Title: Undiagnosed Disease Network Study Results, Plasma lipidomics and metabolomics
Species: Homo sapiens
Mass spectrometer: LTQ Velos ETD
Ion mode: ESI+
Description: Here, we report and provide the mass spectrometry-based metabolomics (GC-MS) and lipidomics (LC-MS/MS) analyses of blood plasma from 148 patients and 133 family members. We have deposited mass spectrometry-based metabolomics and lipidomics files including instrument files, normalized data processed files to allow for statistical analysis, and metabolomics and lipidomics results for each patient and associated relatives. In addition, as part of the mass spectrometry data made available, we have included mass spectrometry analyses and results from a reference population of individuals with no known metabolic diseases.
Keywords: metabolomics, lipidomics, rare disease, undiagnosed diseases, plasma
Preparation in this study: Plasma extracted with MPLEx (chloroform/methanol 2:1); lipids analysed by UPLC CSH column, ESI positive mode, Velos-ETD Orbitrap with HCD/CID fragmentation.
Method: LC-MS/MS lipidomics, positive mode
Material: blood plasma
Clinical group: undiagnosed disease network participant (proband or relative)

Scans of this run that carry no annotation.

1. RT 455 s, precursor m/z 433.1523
**Large, >10%** 215.132	279.053	320.991	335.164	377.067
**Small, <10%** 159.069	223.029	244.945	271.166	377.829	415.352

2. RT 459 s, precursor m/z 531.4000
**Large, >10%** 104.107	105.110	184.073	185.077	186.077	513.395	531.405
**Small, <10%** 512.392

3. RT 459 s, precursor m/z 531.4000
**Large, >10%** 184.029	512.397	513.357
**Small, <10%** 185.046	186.028	511.527

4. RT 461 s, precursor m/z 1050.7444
**Large, >10%** 104.107	184.073	522.356	523.358	529.399	530.402
**Small, <10%** 105.110	125.000	185.077	258.110	504.345	505.348	511.388	512.391

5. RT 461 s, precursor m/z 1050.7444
**Large, >10%** 504.318	511.357	522.339	529.346	625.408	632.457
**Small, <10%** 523.282	528.661	536.304	543.374	631.635	991.650

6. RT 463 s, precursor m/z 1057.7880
**Large, >10%** 104.107	184.073	511.388	529.398
**Small, <10%** 125.000	258.110	346.333

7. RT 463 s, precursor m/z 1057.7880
**Large, >10%** 511.402	529.370	632.474
**Small, <10%** 530.494	543.393

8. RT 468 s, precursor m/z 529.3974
**Large, >10%** 104.107	184.073	185.077
**Small, <10%** 105.110	347.335	512.392

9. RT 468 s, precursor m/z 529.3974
**Large, >10%** 184.062	511.392	512.388
**Small, <10%** 185.049

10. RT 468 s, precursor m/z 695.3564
**Large, >10%** 184.048	351.273	427.294	587.741	592.869	635.204	638.147	650.464	663.127	677.565	678.450
**Small, <10%** 161.017	166.098	223.044	252.152	416.065	488.278	679.314	688.105

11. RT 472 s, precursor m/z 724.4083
**Large, >10%** 637.327	638.332	706.331	707.381
**Small, <10%** 581.461	621.247	648.417	663.578	664.455	665.498	674.650	686.470	688.237	690.583	692.452

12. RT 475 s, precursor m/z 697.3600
**Large, >10%** 637.331	659.286	679.477
**Small, <10%** 573.217	581.475	594.334	636.327	638.313	639.485	660.454	680.600	686.757	688.640

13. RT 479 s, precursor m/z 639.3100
**Large, >10%** 526.183	527.185	582.245	583.248	639.311
**Small, <10%** 337.022	338.026	339.029	393.086	394.090	395.090	470.121	471.123

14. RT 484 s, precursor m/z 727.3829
**Large, >10%** 369.182	557.206	613.268	669.330
**Small, <10%** 283.105	313.118	490.209	614.280	670.334	727.386

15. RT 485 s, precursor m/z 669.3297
**Large, >10%** 181.026	283.109	313.120	369.183	557.207	613.269	669.332
**Small, <10%** 189.031	227.047	245.094	339.172	353.188	370.186	383.198	501.144	558.208	614.274

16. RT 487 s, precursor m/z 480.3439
**Large, >10%** 104.054	180.982	240.044	339.230	462.282
**Small, <10%** 125.051	184.036	419.282	421.204	461.567	463.437

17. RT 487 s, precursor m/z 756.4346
**Large, >10%** 133.086	184.073	313.121	369.182	557.204	613.267	669.330
**Small, <10%** 149.928	173.088	177.904	184.992	198.164	375.276	517.490	527.340	548.202

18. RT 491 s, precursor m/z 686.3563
**Large, >10%** 104.107	114.973	133.085	141.049	161.137	177.175	184.073	255.231	445.268	468.141	468.819	503.333	504.338	520.861	569.401	571.404	628.129	667.049

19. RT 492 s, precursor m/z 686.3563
**Large, >10%** 504.404	571.437	627.410	668.447	669.414
**Small, <10%** 265.297	430.075	431.150	468.087	477.445	509.489	532.453	563.246	569.396	583.143	610.226	625.488	626.340	628.497	635.478	670.200

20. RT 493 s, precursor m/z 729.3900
**Large, >10%** 670.367	671.345
**Small, <10%** 626.096	647.438	669.368	711.069	711.868

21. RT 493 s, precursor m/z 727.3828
**Large, >10%** 369.181	557.201	613.268	669.330
**Small, <10%** 116.009	120.043	129.848	135.113	147.819	200.236	221.817	294.839	369.301	398.210	433.484	444.781	512.118	527.343	584.159	595.544	685.802	727.392

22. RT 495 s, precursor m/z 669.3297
**Large, >10%** 181.026	283.109	313.120	369.182	557.206	613.268	669.331
**Small, <10%** 189.031	227.047	245.094	339.172	353.188	383.198	501.143

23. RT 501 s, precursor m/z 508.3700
**Large, >10%** 104.017	184.014	449.224	490.298
**Small, <10%** 198.972	332.284	431.236	445.257	448.162	480.412	489.325	491.291

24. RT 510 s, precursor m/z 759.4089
**Large, >10%** 245.093	401.208	701.358
**Small, <10%** 184.073	189.032	241.062	281.051	283.263	284.264	301.155	301.210	371.197

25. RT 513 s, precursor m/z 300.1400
**Large, >10%** 282.334	283.270
**Small, <10%** 106.139	139.147	199.213	207.264	210.221	225.251	243.301	245.253	256.316	258.891	272.029

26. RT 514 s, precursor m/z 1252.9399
**Large, >10%** 289.250	291.245	347.255	349.065	405.290	1234.432	1235.687
**Small, <10%** 407.326	463.315	465.280	483.401	521.422	523.359	541.280	697.545	715.544	755.480	947.658	973.949	1167.481	1170.084	1170.933

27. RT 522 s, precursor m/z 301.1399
**Large, >10%** 301.144
**Small, <10%** 106.064	245.078

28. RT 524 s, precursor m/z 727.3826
**Large, >10%** 327.226	328.230
**Small, <10%** 146.981	149.013	241.221	328.864	363.167	400.327	436.377	447.750	467.973	469.121	487.275	669.328	710.481

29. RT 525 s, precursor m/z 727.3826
**Large, >10%** 327.252	328.153	667.509	669.392	709.436
**Small, <10%** 546.361	591.334	623.271	624.339	641.811	642.480	644.633	645.447	666.904	668.450	671.259	683.561	691.448	698.515	708.420	710.462	718.350

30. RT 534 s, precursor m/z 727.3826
**Large, >10%** 327.226	328.230
**Small, <10%** 104.992	124.033	150.940	164.920	184.072	189.165	189.175	288.354	323.124	329.234	332.810	333.336	401.965	613.279	637.206	639.884	669.328	707.964

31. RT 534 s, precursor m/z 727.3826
**Large, >10%** 327.208	328.196	645.507	666.407	667.450	668.461	669.431	709.549
**Small, <10%** 329.327	357.224	388.443	544.616	599.371	626.762	639.103	644.492	651.720	665.633	691.438	693.433	708.718	718.746

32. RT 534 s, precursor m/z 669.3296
**Large, >10%** 181.026	283.109	313.120	369.182	557.206	613.268	669.330
**Small, <10%** 189.031	195.042	227.047	245.094	339.172	353.187	383.198	501.143

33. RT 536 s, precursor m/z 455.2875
**Large, >10%** 132.007	156.007	173.033	339.183
**Small, <10%** 114.980	132.991	170.995	185.011	337.167

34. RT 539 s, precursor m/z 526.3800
**Large, >10%** 104.107	105.110	184.073	185.077	186.077	508.365	526.376
**Small, <10%** 343.311	507.362

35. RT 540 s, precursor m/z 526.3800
**Large, >10%** 184.074	507.350	508.355
**Small, <10%** 185.039	186.044

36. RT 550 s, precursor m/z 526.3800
**Large, >10%** 104.107	105.110	184.073	185.077	186.077	508.365	526.376

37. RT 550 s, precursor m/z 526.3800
**Large, >10%** 184.062	507.389	508.376
**Small, <10%** 185.056	186.069	506.429	509.391

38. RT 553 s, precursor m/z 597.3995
**Large, >10%** 219.174	412.360	597.393
**Small, <10%** 128.954	163.111	164.920

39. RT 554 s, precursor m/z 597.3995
**Large, >10%** 219.121	579.468	580.313
**Small, <10%** 203.158	524.371	537.148	539.366

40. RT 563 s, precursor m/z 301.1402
**Large, >10%** 176.175	185.204	205.236	245.133	259.042	283.250	284.272
**Small, <10%** 106.134	197.170	226.192	231.188	243.098	260.000	282.120

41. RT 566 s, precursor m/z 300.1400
**Large, >10%** 282.241	283.326
**Small, <10%** 109.137	155.128	211.958	216.053	217.991	238.151	240.098	242.091	258.939	284.957

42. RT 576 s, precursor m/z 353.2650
**Large, >10%** 353.266
**Small, <10%** 164.920	282.161

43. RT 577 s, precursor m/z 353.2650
**Large, >10%** 267.266	271.086	282.258	293.178	309.379	317.319	335.383	336.282
**Small, <10%** 123.138	171.880	183.222	191.172	221.162	223.243	253.278	257.168	261.201	273.298	295.114	297.321	307.357	325.391

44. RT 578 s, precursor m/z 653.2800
**Large, >10%** 541.156	597.219	653.281
**Small, <10%** 164.920	284.869	309.278	310.282	329.096	385.159	409.062

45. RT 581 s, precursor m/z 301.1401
**Large, >10%** 199.177	242.823	245.100	272.988	283.322
**Small, <10%** 173.004	191.099	224.119	227.250	241.146	256.799	259.955	265.208

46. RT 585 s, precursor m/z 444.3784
**Large, >10%** 156.186	293.237	359.003	363.110	369.232	370.201	372.445	384.071	385.202	386.365	387.176	400.288	401.356	409.184	425.802	427.368	429.298	435.902	444.373
**Small, <10%** 315.036	329.313	388.138

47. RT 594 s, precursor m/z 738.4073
**Large, >10%** 213.125	548.272	738.407
**Small, <10%** 191.143	307.262	530.261	532.276

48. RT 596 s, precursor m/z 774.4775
**Large, >10%** 563.615	671.403	687.283	688.743	689.377	692.195	693.303	714.320	715.422	716.343	738.372	755.889	756.579	757.543	763.584
**Small, <10%** 565.435	633.573	651.886	690.318	697.618	717.314	730.873

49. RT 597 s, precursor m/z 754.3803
**Large, >10%** 403.142	515.948	548.302	564.282	651.098	652.068	669.276	672.197	673.202	675.153	680.241	694.252	695.441	696.467	702.674	710.549	718.487	719.508	732.995	735.645	736.531	737.535

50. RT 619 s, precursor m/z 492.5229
**Large, >10%** 132.006	156.007	173.033	434.471
**Small, <10%** 114.980	132.990	492.524

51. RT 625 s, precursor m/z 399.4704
**Large, >10%** 199.026	255.238	299.150	311.298	358.444	381.252
**Small, <10%** 269.144	273.256	296.322	300.068	339.042	341.233	342.975	344.086	353.242	359.381	363.368	376.409	382.281

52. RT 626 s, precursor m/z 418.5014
**Large, >10%** 358.445	376.455
**Small, <10%** 377.454

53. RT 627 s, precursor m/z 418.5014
**Large, >10%** 358.440	377.388
**Small, <10%** 376.437	400.236

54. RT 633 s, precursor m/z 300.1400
**Large, >10%** 167.981	214.181	240.124	282.132	283.243
**Small, <10%** 144.033	240.872	255.263	259.075

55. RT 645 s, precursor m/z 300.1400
**Large, >10%** 109.046	114.106	187.060	199.006	240.250	259.026	282.347	283.282
**Small, <10%** 67.095	81.025	122.938	132.936	152.201	200.105	255.194	289.877

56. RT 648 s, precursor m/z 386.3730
**Large, >10%** 103.087	304.939	326.098	327.181	328.150	329.013	340.379	341.404	345.212	368.406	369.238
**Small, <10%** 129.055	191.837	227.193	274.226	281.117	284.205	300.932	313.358	323.292	333.357	342.161

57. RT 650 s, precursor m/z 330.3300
**Large, >10%** 312.297	313.299
**Small, <10%** 311.355

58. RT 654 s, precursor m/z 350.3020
**Large, >10%** 171.079	218.180	332.244
**Small, <10%** 115.156	143.169	144.134	189.162

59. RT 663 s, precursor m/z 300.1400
**Large, >10%** 106.015	149.005	198.107	220.160	240.008	241.089	256.268	257.066	272.281	282.336	283.220	283.985
**Small, <10%** 140.951	156.018	169.040	199.152	218.908	241.861	254.960	258.223	259.085	265.060

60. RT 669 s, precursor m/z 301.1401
**Large, >10%** 301.145
**Small, <10%** 106.065
